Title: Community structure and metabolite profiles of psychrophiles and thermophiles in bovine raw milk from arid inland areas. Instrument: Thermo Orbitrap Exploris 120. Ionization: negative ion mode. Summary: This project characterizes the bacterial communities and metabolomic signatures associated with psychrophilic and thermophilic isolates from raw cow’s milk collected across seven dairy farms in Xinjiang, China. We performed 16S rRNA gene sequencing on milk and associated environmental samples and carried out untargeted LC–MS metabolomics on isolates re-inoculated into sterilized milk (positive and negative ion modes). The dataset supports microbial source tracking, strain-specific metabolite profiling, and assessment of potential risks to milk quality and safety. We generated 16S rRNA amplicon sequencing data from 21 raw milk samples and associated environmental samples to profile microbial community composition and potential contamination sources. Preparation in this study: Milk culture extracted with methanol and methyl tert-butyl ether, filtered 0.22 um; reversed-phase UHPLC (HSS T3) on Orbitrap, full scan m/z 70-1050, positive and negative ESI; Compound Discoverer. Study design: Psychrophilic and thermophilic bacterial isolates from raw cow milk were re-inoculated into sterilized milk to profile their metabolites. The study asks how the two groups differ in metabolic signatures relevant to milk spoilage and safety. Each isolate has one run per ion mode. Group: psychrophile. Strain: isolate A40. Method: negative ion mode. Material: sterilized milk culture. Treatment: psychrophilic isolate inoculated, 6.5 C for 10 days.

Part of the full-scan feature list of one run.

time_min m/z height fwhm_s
0.80 381.089 5.3e4 3
0.80 266.089 4.2e4 4
0.80 479.110 2.7e4 1
0.80 534.064 2.6e4 2
0.80 482.084 2.5e4 2
0.80 488.164 2.3e4 3
0.80 497.016 1.8e4 2
0.80 336.798 1.5e4 1
0.80 499.081 1.8e5 2
0.80 431.106 1.7e5 3
0.80 110.976 1.1e5 2
0.80 122.025 6.3e4 85
0.80 455.090 5.1e4 3
0.80 191.947 4.8e4 2
0.80 781.203 4.3e4 3
0.80 533.174 2.4e4 2
0.80 334.799 2.3e4 1
0.80 190.860 1.2e4 2
0.80 156.964 1.3e5 2
0.80 729.234 1.1e5 2
0.80 527.131 6.4e4 2
0.80 226.831 5.6e4 2
0.80 165.020 4.3e4 7
0.80 340.797 3.8e4 2
0.80 390.915 2.7e4 1
0.80 209.068 1.9e4 6
0.80 379.071 1.6e4 3
0.80 158.960 1.3e4 2
0.80 114.057 1.2e4 3
0.81 441.036 1.7e5 3
0.81 683.228 1.2e5 2
0.81 517.074 1.2e5 2
0.81 507.045 5.4e4 2
0.81 181.072 4.0e4 5
0.81 185.013 3.5e4 2
0.81 119.035 3.3e4 6
0.81 338.796 3.2e4 2
0.81 493.125 3.1e4 2
0.81 337.797 2.9e4 2
0.81 239.078 2.8e4 5
0.81 495.104 2.5e4 1
0.81 445.133 2.2e4 3
0.81 130.051 2.2e4 5
0.81 394.002 2.0e4 1
0.81 813.188 1.9e4 1
0.81 201.114 1.5e4 3
0.81 398.916 1.5e4 1
0.81 141.020 1.4e4 23
0.81 329.085 1.1e5 3
0.81 272.972 8.9e4 2
0.81 192.912 8.3e4 3
0.81 471.068 5.5e4 2
0.81 457.051 5.3e4 2
0.81 240.872 4.5e4 2
0.81 401.131 3.3e4 3
0.81 396.915 3.2e4 4
0.81 347.996 3.1e4 2
0.81 273.892 3.1e4 2
0.81 238.871 2.6e4 4
0.81 787.190 2.5e4 2
0.81 142.052 2.5e4 138
0.81 236.871 2.2e4 2
0.81 316.891 2.2e4 2
0.81 505.155 2.0e4 1
0.81 242.874 1.9e4 1
0.81 304.063 1.7e4 1
0.81 239.872 1.7e4 2
0.81 472.094 1.6e4 1
0.82 101.025 1.5e5 14
0.82 208.935 1.1e5 2
0.82 445.076 9.6e4 2
0.82 196.904 7.6e4 3
0.82 235.954 7.1e4 3
0.82 210.932 5.9e4 2
0.82 302.066 5.6e4 2
0.82 215.034 4.4e4 3
0.82 143.916 3.7e4 4
0.82 347.012 3.1e4 1
0.82 234.873 2.7e4 2
0.82 217.031 2.4e4 2
0.82 114.935 2.3e4 4
0.82 237.872 2.3e4 3
0.82 242.053 2.2e4 3
0.82 529.180 2.2e4 1
0.82 133.051 1.6e4 3
0.82 455.104 2.1e5 2
0.82 256.060 1.9e5 2
0.82 394.137 4.1e4 2
0.82 418.122 3.5e4 1
0.82 313.932 3.0e4 1
0.82 447.072 2.9e4 2
0.82 513.063 2.8e4 1
0.82 173.963 2.7e4 2
0.82 286.913 2.1e4 2
0.82 350.862 2.0e4 2
0.82 118.927 1.5e4 3
0.82 299.099 1.5e4 6
0.82 232.926 1.4e4 2
0.82 168.034 1.4e4 2
0.82 126.031 1.3e4 14
0.82 155.011 1.1e4 1
0.83 272.884 1.9e5 2
0.83 523.092 7.9e4 2
0.83 218.964 1.8e4 2
0.83 545.074 1.8e4 1
0.83 274.881 1.8e4 2
0.83 119.948 1.6e4 4
0.83 154.948 1.5e4 2
0.83 191.966 1.1e4 1
0.83 146.967 2.1e5 1
0.83 190.966 9.8e4 2
0.83 117.929 5.5e4 4
0.83 273.884 4.2e4 2
0.83 258.024 4.2e4 1
0.83 196.911 3.2e4 3
0.83 484.885 1.9e4 2
0.83 416.897 1.6e4 1
0.83 350.925 1.2e4 1
0.84 102.957 3.7e4 3
0.84 129.976 2.8e4 2
0.84 552.874 1.6e4 1
0.84 412.885 1.4e4 1
0.84 344.897 1.4e4 2
0.84 452.878 1.3e4 1
0.84 536.896 1.1e4 2
0.84 104.954 1.0e4 6
0.85 208.922 4.6e4 1
0.85 480.871 1.2e4 1
0.85 170.985 4.0e4 3
0.86 171.982 1.5e5 4
0.86 604.833 1.2e4 2
0.86 137.036 1.1e5 2
0.86 128.991 2.5e4 2
0.86 153.995 1.3e4 2
0.86 138.057 1.3e4 4
0.86 778.785 1.2e4 9
0.86 112.052 1.2e4 29
0.86 283.039 1.1e4 5
0.86 163.041 1.1e4 6
0.87 248.104 1.0e5 2
0.87 247.108 5.3e4 1
0.87 220.073 3.9e4 1
0.87 568.872 3.7e4 11
0.87 186.114 2.8e4 2
0.87 808.797 2.1e4 7
0.87 219.052 2.1e4 1
0.87 532.906 1.1e4 1
0.87 201.089 1.0e4 1
0.87 127.995 1.0e4 1
0.87 154.992 4.9e4 3
0.87 466.030 3.4e4 2
0.87 130.999 2.5e4 2
0.87 772.835 2.1e4 6
0.87 300.183 1.9e4 3
0.87 293.213 1.6e4 10
0.87 254.917 1.5e4 1
0.87 155.072 1.4e4 2
0.87 560.904 1.4e4 1
0.87 619.837 1.4e4 8
0.87 760.794 1.1e4 3
0.88 530.895 8.9e4 9
0.88 292.040 4.2e4 2
0.88 210.978 4.0e4 2
0.88 770.820 3.3e4 7
0.88 846.773 1.6e4 3
0.88 362.942 1.5e4 3
0.88 789.808 1.4e4 4
0.88 542.037 1.2e4 1
0.88 157.051 1.0e4 1
0.88 916.775 1.0e4 3
0.88 182.047 2.1e5 3
0.88 462.907 8.6e4 11
0.88 563.880 2.7e4 4
0.88 567.864 2.7e4 4
0.88 543.884 2.0e4 5
0.88 649.850 2.0e4 4
0.88 668.838 1.9e4 4
0.88 840.822 1.9e4 3
0.88 577.879 1.8e4 5
0.88 706.814 1.5e4 3
0.88 876.785 1.1e4 7
0.88 225.114 1.1e4 5
0.88 906.794 1.1e4 7
0.88 215.130 1.0e4 7
0.89 356.942 1.5e5 6
0.89 558.890 1.2e5 7
0.89 424.930 1.0e5 7
0.89 704.847 2.6e4 8
0.89 615.856 2.6e4 4
0.89 601.857 2.2e4 5
0.89 494.885 2.0e4 7
0.89 287.090 1.9e4 4
0.89 721.821 1.7e4 5
0.89 590.856 1.6e4 6
0.89 868.817 1.5e4 4
0.89 914.760 1.2e4 8
0.89 328.947 1.2e4 4
0.89 172.099 1.1e4 6
0.89 714.803 1.0e4 7
0.89 384.937 1.5e5 5
0.89 422.914 1.4e5 11
0.89 220.966 1.1e5 4
0.89 144.924 9.1e4 4
0.89 152.979 6.8e4 5
0.89 528.879 6.8e4 11
0.89 596.867 6.4e4 9
0.89 492.918 5.7e4 5
0.89 702.832 3.4e4 6
0.89 666.870 2.8e4 6
0.89 694.865 2.4e4 5
0.89 582.869 2.3e4 3
0.89 635.851 2.2e4 4
0.89 630.861 2.1e4 4
0.89 600.850 2.1e4 6
0.89 683.844 2.1e4 4
0.89 800.830 2.0e4 6
0.89 654.840 1.9e4 4
0.89 687.825 1.9e4 4
0.89 742.825 1.7e4 7
0.89 762.853 1.7e4 5
0.89 166.052 1.6e4 6
0.89 653.832 1.5e4 7
0.89 734.858 1.4e4 5
0.89 588.900 1.3e4 4
0.89 278.222 1.3e4 8
0.89 126.997 1.3e4 4
0.89 499.876 1.2e4 8
0.89 145.924 1.1e4 5
0.89 102.933 1.1e4 3
0.89 475.896 1.1e4 7
0.89 848.789 1.1e4 6
0.90 490.902 1.6e5 9
0.90 452.925 6.9e4 5
0.90 598.882 5.6e4 6
0.90 626.878 4.6e4 7
0.90 664.855 4.5e4 7
0.90 520.912 4.2e4 6
0.90 548.876 3.2e4 4
0.90 636.859 3.0e4 10
0.90 732.843 2.8e4 7
0.90 838.807 2.5e4 5
0.90 562.873 2.5e4 3
0.90 258.943 2.4e4 13
0.90 574.865 2.4e4 8
0.90 669.845 2.0e4 5
0.90 616.863 1.9e4 6
0.90 332.923 1.7e4 4
0.90 514.880 1.7e4 6
0.90 736.825 1.5e4 2
0.90 183.031 1.5e4 4
0.90 650.857 1.4e4 5
0.90 759.794 1.4e4 2
0.90 755.814 1.3e4 4
0.90 570.861 1.1e4 6
0.90 354.926 1.4e5 12
0.90 286.938 1.1e5 11
0.90 218.951 9.9e4 7
0.90 130.945 4.8e4 3
0.90 101.934 4.4e4 4
0.90 269.029 3.9e4 10
0.90 132.924 2.5e4 3
0.90 581.862 2.1e4 6
0.90 547.868 2.0e4 8
0.90 509.890 1.9e4 7
0.90 241.084 1.6e4 4
0.90 495.892 1.5e4 5
0.90 357.945 1.5e4 2
0.90 304.928 1.4e4 6
0.90 722.827 1.3e4 4
0.90 717.837 1.2e4 6
0.90 623.843 1.1e4 6
0.90 609.844 1.1e4 7
0.90 741.815 1.0e4 4
0.90 864.761 1.0e4 5
0.90 677.831 1.0e4 4
0.90 409.204 1.0e4 6
0.91 128.960 5.2e4 8
0.91 115.921 2.7e4 4
0.91 372.916 1.8e4 5
0.91 620.845 1.5e4 6
0.91 559.893 1.5e4 5
0.91 643.839 1.5e4 6
0.91 611.872 1.3e4 5
0.91 264.936 1.3e4 5
0.91 718.807 1.3e4 9
0.91 707.822 1.1e4 5
0.91 786.794 1.1e4 5
0.91 657.839 1.1e4 3
0.91 400.911 1.0e4 6
0.91 870.750 1.0e4 2
0.91 634.844 3.6e4 9
0.91 810.812 1.9e4 9
0.91 160.936 1.9e4 5
0.91 533.870 1.6e4 4
0.91 513.873 1.6e4 9
0.91 190.956 1.6e4 8
0.91 585.843 1.4e4 7
0.91 537.874 1.1e4 4
0.92 546.869 2.3e4 8
0.92 740.808 2.1e4 9
0.92 586.852 1.9e4 7
0.92 555.855 1.5e4 5
0.92 234.925 1.3e4 10
0.92 673.828 1.2e4 6
0.92 639.833 1.2e4 5
0.92 661.820 1.1e4 4
0.93 440.904 1.6e4 9
0.93 662.826 1.3e4 4
0.93 605.839 1.2e4 8
0.93 680.830 1.2e4 7
0.93 522.865 1.1e4 11
0.93 652.832 1.1e4 10
0.93 532.862 1.8e4 5
0.93 676.826 1.2e4 5
0.93 824.771 1.2e4 4
0.94 478.881 2.3e4 8
0.94 672.819 1.9e4 8
0.94 302.912 1.6e4 11
0.94 674.837 1.6e4 9
0.94 756.785 1.3e4 4
0.94 128.981 1.3e4 8
0.94 884.747 1.2e4 2
0.94 370.900 2.2e4 10
0.94 612.843 1.6e4 9
0.94 594.838 1.3e4 5
0.94 696.819 1.2e4 6
0.94 551.850 1.2e4 9
0.94 628.831 1.2e4 9
0.94 518.864 1.0e4 6
0.95 438.888 2.6e4 10
0.95 608.838 1.2e4 10
0.95 506.876 3.2e4 9
0.95 582.831 1.4e4 7
0.95 604.831 1.2e4 7
0.95 479.880 1.1e4 10
0.95 584.845 1.1e4 10
0.95 589.849 1.1e4 7
0.95 575.849 1.0e4 5
0.96 566.856 3.5e4 7
0.96 476.866 1.6e4 7
0.96 432.896 1.4e4 8
0.96 688.796 1.0e4 6
0.97 394.919 7.4e4 13
0.97 326.931 5.5e4 14
0.97 460.891 4.3e4 13
0.97 500.884 2.3e4 12
0.97 324.916 1.9e4 10
0.97 606.849 1.2e4 11
0.97 540.850 1.1e4 9
0.97 408.877 1.1e4 5
0.97 364.908 1.0e4 7
0.97 498.868 2.0e4 5
0.97 544.854 1.9e4 9
0.97 342.905 1.4e4 8
0.97 650.820 1.4e4 8
0.97 560.844 1.1e4 9
0.98 392.903 3.7e4 9
0.98 410.893 2.0e4 7
0.98 124.989 1.1e4 9
0.99 101.025 1.1e5 5
0.99 145.099 1.2e4 11
1.01 524.878 1.2e4 7
1.01 592.866 1.1e4 9
1.02 604.883 1.5e4 8
1.03 146.967 1.6e4 12
1.03 194.922 1.1e4 4
1.03 101.025 1.1e5 1
1.03 112.984 1.7e4 3
1.03 672.872 1.3e4 6
1.03 658.840 1.2e4 6
1.03 213.087 1.1e4 10
1.03 156.979 1.1e4 18
1.04 484.885 4.0e4 9
1.04 232.926 3.4e4 16
1.04 552.873 3.3e4 7
1.04 620.861 1.8e4 7
1.04 514.897 1.5e4 8
1.04 165.041 1.1e4 14
1.05 536.895 2.1e4 8
1.05 278.932 1.1e4 9
1.05 416.897 3.4e4 13
1.06 350.862 6.9e4 53
1.06 258.024 1.5e4 7
1.06 666.854 1.2e4 9
1.06 352.859 1.1e4 13
1.06 446.908 3.3e4 14
1.06 154.948 3.3e4 37
1.06 173.958 2.6e4 30
1.07 468.907 2.3e4 9
1.07 418.913 1.7e4 8
1.07 275.881 1.1e4 15
1.07 140.036 1.0e4 23
1.07 274.882 5.4e4 55
1.07 114.935 5.0e4 9
1.07 194.895 2.6e4 8
1.07 255.969 1.3e4 6
1.08 378.920 5.7e4 14
1.08 350.925 2.5e4 14
1.08 430.930 2.1e4 14
1.08 456.890 1.1e4 9
